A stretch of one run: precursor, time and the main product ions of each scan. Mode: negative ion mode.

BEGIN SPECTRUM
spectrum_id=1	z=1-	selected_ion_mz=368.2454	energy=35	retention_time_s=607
# m/z,intensità
324.0913,1.00
296.0967,0.82
224.0754,0.56
199.0447,0.34
170.9485,0.33
341.3139,0.30
103.0652,0.28
228.2552,0.27
END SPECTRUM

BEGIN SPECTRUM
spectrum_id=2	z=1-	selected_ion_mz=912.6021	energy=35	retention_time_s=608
# m/z,intensità
866.5964,1.00
776.5465,0.27
866.6879,0.08
897.2867,0.05
332.7913,0.04
217.0723,0.04
257.1234,0.04
END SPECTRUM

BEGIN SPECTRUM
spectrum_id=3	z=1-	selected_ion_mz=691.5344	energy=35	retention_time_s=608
# m/z,intensità
646.5313,1.00
628.5211,0.75
END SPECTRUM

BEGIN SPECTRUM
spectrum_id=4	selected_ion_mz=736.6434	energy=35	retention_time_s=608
# m/z,intensità
690.6375,1.00
363.3613,0.17
600.4901,0.12
690.5356,0.10
112.9849,0.07
642.6154,0.07
326.8962,0.06
307.0739,0.06
462.2932,0.05
263.0686,0.05
END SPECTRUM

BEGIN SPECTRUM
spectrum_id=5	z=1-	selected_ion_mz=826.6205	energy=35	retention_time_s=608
# m/z,intensità
158.9745,1.00
100.9329,1.00
115.9199,0.49
561.8126,0.18
543.0220,0.15
589.9008,0.15
255.7808,0.15
213.8029,0.15
129.1629,0.13
119.0592,0.12
END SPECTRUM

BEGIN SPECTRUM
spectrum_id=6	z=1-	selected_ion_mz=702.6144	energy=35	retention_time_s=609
# m/z,intensità
702.6129,1.00
666.6357,0.11
631.6997,0.03
561.1118,0.03
380.9181,0.03
507.3452,0.03
151.8388,0.03
235.0455,0.03
END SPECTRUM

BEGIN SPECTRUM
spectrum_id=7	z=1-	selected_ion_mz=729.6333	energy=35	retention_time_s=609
# m/z,intensità
696.6479,1.00
686.4310,0.21
596.3820,0.13
464.2821,0.12
397.3659,0.10
462.2830,0.08
554.3346,0.06
552.3354,0.05
316.2841,0.05
463.2882,0.05
END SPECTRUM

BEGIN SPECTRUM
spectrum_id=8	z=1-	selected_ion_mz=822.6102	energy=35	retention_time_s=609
# m/z,intensità
326.3665,1.00
576.1930,0.86
213.8888,0.85
217.0828,0.83
383.3651,0.78
153.8050,0.73
141.0833,0.70
177.8555,0.68
130.0025,0.62
131.9685,0.62
END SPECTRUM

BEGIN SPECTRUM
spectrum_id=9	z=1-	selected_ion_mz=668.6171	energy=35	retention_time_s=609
# m/z,intensità
645.6554,1.00
324.2848,0.99
452.2778,0.91
468.7306,0.88
137.0271,0.88
472.7236,0.87
244.0993,0.81
106.8517,0.80
END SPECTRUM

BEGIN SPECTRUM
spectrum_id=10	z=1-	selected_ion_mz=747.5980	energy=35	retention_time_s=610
# m/z,intensità
112.9848,1.00
288.7954,0.29
319.7088,0.26
266.1814,0.25
178.0290,0.24
205.9695,0.24
151.9099,0.22
126.0972,0.22
125.0551,0.21
121.0536,0.21
END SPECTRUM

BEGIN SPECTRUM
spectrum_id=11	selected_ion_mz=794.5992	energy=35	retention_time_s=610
# m/z,intensità
158.9744,1.00
100.9328,0.64
115.9198,0.38
367.3567,0.29
292.7469,0.27
546.1315,0.24
246.7270,0.24
440.3150,0.24
198.1374,0.23
185.8434,0.21
END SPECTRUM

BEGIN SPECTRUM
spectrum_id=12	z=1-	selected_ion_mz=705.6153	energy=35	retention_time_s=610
# m/z,intensità
705.6205,1.00
201.9935,0.33
593.1747,0.30
230.0667,0.29
END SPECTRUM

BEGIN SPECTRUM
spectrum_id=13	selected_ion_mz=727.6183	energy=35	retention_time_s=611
# m/z,intensità
112.9853,1.00
303.7322,0.53
692.6487,0.51
196.0863,0.48
104.8508,0.48
677.4860,0.46
95.8840,0.44
192.9700,0.42
END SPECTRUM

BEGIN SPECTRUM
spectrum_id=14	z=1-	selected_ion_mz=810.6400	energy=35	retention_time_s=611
# m/z,intensità
112.9848,1.00
240.7647,0.30
335.2563,0.28
287.1579,0.26
624.6223,0.26
806.8774,0.25
205.1243,0.24
270.2888,0.24
301.0026,0.23
234.8352,0.21
END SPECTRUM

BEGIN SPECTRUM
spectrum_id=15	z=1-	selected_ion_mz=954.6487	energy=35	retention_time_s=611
# m/z,intensità
909.6450,1.00
777.5432,0.38
819.5829,0.18
891.6208,0.07
687.4811,0.06
759.5223,0.06
922.2732,0.05
571.6201,0.05
340.2643,0.05
351.1102,0.05
END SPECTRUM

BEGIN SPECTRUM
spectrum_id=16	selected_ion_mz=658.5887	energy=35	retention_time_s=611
# m/z,intensità
480.2948,1.00
612.3909,0.54
375.2368,0.11
462.2842,0.10
END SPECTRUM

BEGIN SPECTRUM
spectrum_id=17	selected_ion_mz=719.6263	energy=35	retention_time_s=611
# m/z,intensità
673.5645,1.00
627.5233,0.82
673.3638,0.23
84.0089,0.19
542.6290,0.17
158.1317,0.17
415.2906,0.16
384.4723,0.16
672.7980,0.15
636.6508,0.15
END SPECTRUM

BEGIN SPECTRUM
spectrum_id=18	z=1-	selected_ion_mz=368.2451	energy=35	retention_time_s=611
# m/z,intensità
324.0908,1.00
224.0756,0.73
296.0968,0.60
199.0440,0.44
196.2141,0.30
END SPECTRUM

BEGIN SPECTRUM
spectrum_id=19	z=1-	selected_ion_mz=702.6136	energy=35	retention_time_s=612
# m/z,intensità
702.6168,1.00
666.6425,0.19
664.6228,0.12
585.8438,0.10
86.0662,0.09
362.0663,0.09
267.0013,0.09
393.9333,0.09
215.8530,0.08
203.2214,0.08
END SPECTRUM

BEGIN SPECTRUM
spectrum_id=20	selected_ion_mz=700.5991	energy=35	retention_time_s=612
# m/z,intensità
700.6042,1.00
664.6262,0.83
522.3428,0.21
85.9725,0.12
484.2776,0.11
682.5890,0.11
166.9634,0.11
290.9651,0.11
116.0094,0.10
END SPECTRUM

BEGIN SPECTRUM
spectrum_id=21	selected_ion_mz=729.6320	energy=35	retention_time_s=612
# m/z,intensità
683.6248,1.00
254.2490,0.71
255.2518,0.45
545.6862,0.28
542.1509,0.28
124.9237,0.27
147.1227,0.27
END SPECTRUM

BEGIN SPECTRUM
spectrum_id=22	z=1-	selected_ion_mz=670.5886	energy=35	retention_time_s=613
# m/z,intensità
670.5864,1.00
624.6199,0.90
409.3738,0.49
305.1681,0.48
423.4435,0.47
424.1781,0.46
359.4357,0.45
437.4236,0.44
605.1355,0.43
168.9133,0.41
END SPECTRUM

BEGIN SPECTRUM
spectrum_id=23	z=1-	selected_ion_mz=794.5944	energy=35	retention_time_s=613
# m/z,intensità
158.9745,1.00
100.9329,0.99
784.2876,0.26
378.0013,0.26
386.7783,0.25
115.9199,0.22
228.2201,0.21
141.0224,0.19
190.8561,0.19
140.9785,0.18
END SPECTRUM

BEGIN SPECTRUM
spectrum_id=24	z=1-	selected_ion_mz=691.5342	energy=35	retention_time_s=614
# m/z,intensità
646.5308,1.00
628.5199,0.75
END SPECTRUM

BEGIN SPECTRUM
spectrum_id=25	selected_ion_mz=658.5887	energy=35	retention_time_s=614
# m/z,intensità
480.2950,1.00
612.3914,0.66
375.2372,0.22
462.2836,0.13
END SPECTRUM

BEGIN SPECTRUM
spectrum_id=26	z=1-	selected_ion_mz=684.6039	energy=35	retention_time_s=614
# m/z,intensità
506.3201,1.00
638.4174,0.51
505.3179,0.35
112.9850,0.25
570.6996,0.12
184.8369,0.12
445.6913,0.11
254.9763,0.10
560.7344,0.09
80.9486,0.09
END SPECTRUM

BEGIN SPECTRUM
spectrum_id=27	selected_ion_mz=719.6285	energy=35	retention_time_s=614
# m/z,intensità
627.5239,1.00
673.5641,1.00
673.3617,0.27
655.5540,0.20
104.8699,0.15
411.6814,0.15
127.8487,0.15
293.2707,0.13
155.8254,0.13
257.1228,0.13
END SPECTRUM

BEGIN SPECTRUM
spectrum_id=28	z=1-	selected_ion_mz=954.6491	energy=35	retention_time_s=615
# m/z,intensità
909.6455,1.00
777.5442,0.28
819.5804,0.18
776.5456,0.08
802.5710,0.05
208.0461,0.05
482.0432,0.05
524.0226,0.04
200.7852,0.04
489.9900,0.04
END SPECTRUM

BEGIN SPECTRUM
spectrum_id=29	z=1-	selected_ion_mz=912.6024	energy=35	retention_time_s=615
# m/z,intensità
866.5966,1.00
776.5474,0.18
737.2100,0.04
END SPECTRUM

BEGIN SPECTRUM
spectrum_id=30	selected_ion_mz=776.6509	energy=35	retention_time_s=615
# m/z,intensità
740.6727,1.00
700.0443,0.42
656.1694,0.41
700.4057,0.41
672.5695,0.40
119.9966,0.28
113.0815,0.28
108.0580,0.26
END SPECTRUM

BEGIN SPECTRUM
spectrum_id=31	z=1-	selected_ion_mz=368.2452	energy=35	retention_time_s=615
# m/z,intensità
224.0758,1.00
324.0916,0.94
296.0966,0.89
199.0446,0.41
268.0659,0.39
68.8884,0.30
61.0607,0.28
END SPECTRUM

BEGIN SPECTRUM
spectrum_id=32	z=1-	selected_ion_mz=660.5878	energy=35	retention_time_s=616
# m/z,intensità
614.3917,1.00
482.2986,0.91
480.2958,0.33
227.2004,0.23
481.2962,0.23
325.2365,0.20
222.8495,0.20
99.9715,0.17
170.8743,0.17
END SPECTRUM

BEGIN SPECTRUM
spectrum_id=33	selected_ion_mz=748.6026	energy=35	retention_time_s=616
# m/z,intensità
441.2438,1.00
510.4300,0.84
519.0346,0.84
646.7318,0.83
727.4172,0.80
305.7276,0.79
268.0844,0.77
205.2397,0.66
202.0123,0.65
211.0038,0.61
END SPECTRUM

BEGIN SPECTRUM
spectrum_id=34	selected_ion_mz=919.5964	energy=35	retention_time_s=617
# m/z,intensità
741.6039,1.00
873.6994,0.30
100.9328,0.06
609.5061,0.05
158.9746,0.04
END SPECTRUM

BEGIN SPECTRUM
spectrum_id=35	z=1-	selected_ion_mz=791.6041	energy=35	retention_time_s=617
# m/z,intensità
655.5493,1.00
745.5993,0.75
199.1146,0.29
627.5183,0.27
745.4004,0.16
699.5564,0.12
561.3154,0.11
727.3866,0.11
741.9446,0.10
659.9771,0.09
END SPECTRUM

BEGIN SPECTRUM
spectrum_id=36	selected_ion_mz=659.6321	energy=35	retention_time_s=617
# m/z,intensità
659.6325,1.00
227.2004,0.67
481.2974,0.67
613.3931,0.53
480.2955,0.21
199.1690,0.11
376.2390,0.08
463.2864,0.08
255.2315,0.07
375.2389,0.06
END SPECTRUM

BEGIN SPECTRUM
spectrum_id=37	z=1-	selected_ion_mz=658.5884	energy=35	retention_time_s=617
# m/z,intensità
480.2947,1.00
612.3911,0.65
375.2374,0.18
462.2849,0.09
END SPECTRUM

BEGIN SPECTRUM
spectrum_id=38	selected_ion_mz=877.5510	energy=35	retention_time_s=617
# m/z,intensità
699.5564,1.00
741.6033,0.74
831.6526,0.67
609.5084,0.04
627.5150,0.04
END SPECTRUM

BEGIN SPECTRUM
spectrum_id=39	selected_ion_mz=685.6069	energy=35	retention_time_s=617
# m/z,intensità
507.3175,1.00
639.4128,0.37
553.5974,0.27
421.0885,0.26
111.8783,0.25
597.6200,0.25
442.0103,0.24
455.0294,0.23
357.2210,0.21
END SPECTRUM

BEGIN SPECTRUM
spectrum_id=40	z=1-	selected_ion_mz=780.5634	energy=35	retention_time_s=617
# m/z,intensità
247.8566,1.00
391.1728,0.98
564.3929,0.91
237.7354,0.89
304.9090,0.88
405.3757,0.86
176.0682,0.78
117.9950,0.71
125.9723,0.63
94.0284,0.53
END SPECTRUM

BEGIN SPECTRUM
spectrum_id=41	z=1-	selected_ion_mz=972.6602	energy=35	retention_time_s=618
# m/z,intensità
794.5578,1.00
776.5485,0.31
908.6469,0.23
687.4846,0.10
844.9348,0.08
902.2604,0.08
610.8775,0.08
394.0798,0.08
334.2414,0.07
197.9086,0.07
END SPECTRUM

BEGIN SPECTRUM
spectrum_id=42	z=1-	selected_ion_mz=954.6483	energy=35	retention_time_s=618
# m/z,intensità
909.6457,1.00
777.5424,0.30
819.5788,0.15
802.5775,0.06
269.0366,0.05
652.8175,0.05
710.9714,0.05
171.0646,0.04
END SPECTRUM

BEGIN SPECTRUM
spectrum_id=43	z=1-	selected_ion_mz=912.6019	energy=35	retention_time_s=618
# m/z,intensità
866.5963,1.00
776.5463,0.25
759.5252,0.10
308.1079,0.05
310.1640,0.05
342.1210,0.04
334.8957,0.04
312.8205,0.04
END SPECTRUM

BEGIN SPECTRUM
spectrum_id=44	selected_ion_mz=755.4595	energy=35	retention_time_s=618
# m/z,intensità
577.3571,1.00
709.4534,0.94
619.4036,0.50
563.0132,0.12
627.5162,0.11
661.2052,0.11
381.2392,0.10
282.2701,0.10
193.1557,0.08
156.9775,0.08
END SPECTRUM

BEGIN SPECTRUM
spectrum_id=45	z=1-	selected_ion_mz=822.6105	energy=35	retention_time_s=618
# m/z,intensità
797.4827,1.00
558.5460,0.97
395.9607,0.94
676.8705,0.86
540.2323,0.85
543.7216,0.83
253.1777,0.80
182.9927,0.78
182.1462,0.76
136.0070,0.70
END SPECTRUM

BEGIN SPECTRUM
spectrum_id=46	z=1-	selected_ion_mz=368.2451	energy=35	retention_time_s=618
# m/z,intensità
324.0916,1.00
224.0755,0.65
296.0967,0.43
199.0446,0.27
246.7753,0.21
154.0813,0.21
END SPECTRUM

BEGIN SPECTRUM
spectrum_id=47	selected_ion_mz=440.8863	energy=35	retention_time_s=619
# m/z,intensità
174.9550,1.00
304.9121,0.71
146.9604,0.27
325.9062,0.11
381.4465,0.11
92.9120,0.11
162.1165,0.10
283.8685,0.10
299.0891,0.10
271.7041,0.09
END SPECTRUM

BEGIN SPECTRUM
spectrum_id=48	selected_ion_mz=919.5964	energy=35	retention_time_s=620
# m/z,intensità
741.6038,1.00
873.6995,0.34
100.9327,0.05
158.9742,0.05
609.5084,0.04
END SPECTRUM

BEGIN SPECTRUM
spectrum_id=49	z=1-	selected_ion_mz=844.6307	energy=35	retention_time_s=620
# m/z,intensità
627.5182,1.00
349.8208,0.98
457.3445,0.90
357.8423,0.79
152.1493,0.72
200.8134,0.70
113.0844,0.67
111.1150,0.56
122.9007,0.56
104.8848,0.45
END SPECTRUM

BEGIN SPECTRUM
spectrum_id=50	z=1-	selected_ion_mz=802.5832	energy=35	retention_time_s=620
# m/z,intensità
627.5137,1.00
570.6852,0.89
447.7817,0.87
588.9820,0.80
335.8432,0.77
466.1812,0.73
205.1923,0.65
100.0072,0.51
113.9299,0.50
101.8767,0.43
END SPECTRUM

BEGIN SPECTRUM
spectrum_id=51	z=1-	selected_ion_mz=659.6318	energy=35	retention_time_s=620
# m/z,intensità
659.6327,1.00
227.2004,0.46
481.2977,0.34
613.3945,0.25
480.2943,0.14
199.1691,0.10
255.2314,0.07
375.2375,0.06
253.2157,0.06
376.2416,0.05
END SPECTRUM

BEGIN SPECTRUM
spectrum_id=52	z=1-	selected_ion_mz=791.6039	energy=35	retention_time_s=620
# m/z,intensità
655.5505,1.00
745.5990,0.71
627.5186,0.30
745.4069,0.11
605.3180,0.10
645.7094,0.10
172.9805,0.09
206.2429,0.08
131.0008,0.07
100.9703,0.06
END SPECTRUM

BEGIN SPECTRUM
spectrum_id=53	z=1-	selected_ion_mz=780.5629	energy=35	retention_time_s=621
# m/z,intensità
373.6827,1.00
364.4352,0.97
334.2602,0.94
589.6066,0.93
104.8480,0.77
173.9677,0.74
167.0315,0.69
112.1008,0.63
105.9336,0.53
93.0364,0.44
END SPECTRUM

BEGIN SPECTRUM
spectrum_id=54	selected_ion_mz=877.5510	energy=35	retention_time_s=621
# m/z,intensità
699.5575,1.00
741.6049,0.79
831.6539,0.76
609.5079,0.05
100.9328,0.04
627.5187,0.04
END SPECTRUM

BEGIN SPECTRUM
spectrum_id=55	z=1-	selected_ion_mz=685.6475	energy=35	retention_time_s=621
# m/z,intensità
685.6468,1.00
507.3184,0.49
253.2155,0.44
639.4169,0.28
112.9847,0.16
506.3204,0.16
394.1237,0.11
505.3177,0.11
199.1691,0.09
577.6889,0.08
END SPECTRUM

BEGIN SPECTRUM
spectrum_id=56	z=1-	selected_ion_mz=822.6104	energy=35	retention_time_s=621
# m/z,intensità
560.4148,1.00
683.7410,0.98
191.2371,0.95
299.2389,0.94
276.1281,0.90
297.9586,0.88
352.9226,0.88
519.7654,0.83
197.0979,0.82
257.0457,0.81
END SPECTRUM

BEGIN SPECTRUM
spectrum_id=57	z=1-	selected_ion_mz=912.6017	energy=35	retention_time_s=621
# m/z,intensità
866.5966,1.00
776.5477,0.22
745.5013,0.05
759.5280,0.05
END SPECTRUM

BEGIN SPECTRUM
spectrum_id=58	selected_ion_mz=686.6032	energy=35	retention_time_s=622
# m/z,intensità
508.3226,1.00
640.4230,0.47
253.2153,0.45
517.4543,0.34
540.9996,0.32
462.2810,0.32
465.3713,0.31
376.1082,0.31
82.9165,0.28
564.0259,0.28
END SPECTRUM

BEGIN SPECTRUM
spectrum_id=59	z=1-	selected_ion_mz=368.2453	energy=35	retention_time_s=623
# m/z,intensità
324.0919,1.00
296.0967,0.62
224.0759,0.55
199.0440,0.36
179.9340,0.33
102.9788,0.27
END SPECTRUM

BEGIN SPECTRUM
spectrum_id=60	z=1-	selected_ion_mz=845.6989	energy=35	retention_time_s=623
# m/z,intensità
548.3848,1.00
577.4233,0.85
282.0880,0.54
219.1122,0.09
845.7043,0.09
518.4689,0.09
390.7785,0.08
250.9735,0.08
506.6156,0.07
213.2117,0.07
END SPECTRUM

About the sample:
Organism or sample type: Homo sapiens
MS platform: Obitrap ID-X Tribrid
This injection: method: HILIC, negative ESI, metabolomics; material: tibial bone; decomposition stage: Skeletonised; clinical group: deceased body donor; time: 219 days post-mortem
Title: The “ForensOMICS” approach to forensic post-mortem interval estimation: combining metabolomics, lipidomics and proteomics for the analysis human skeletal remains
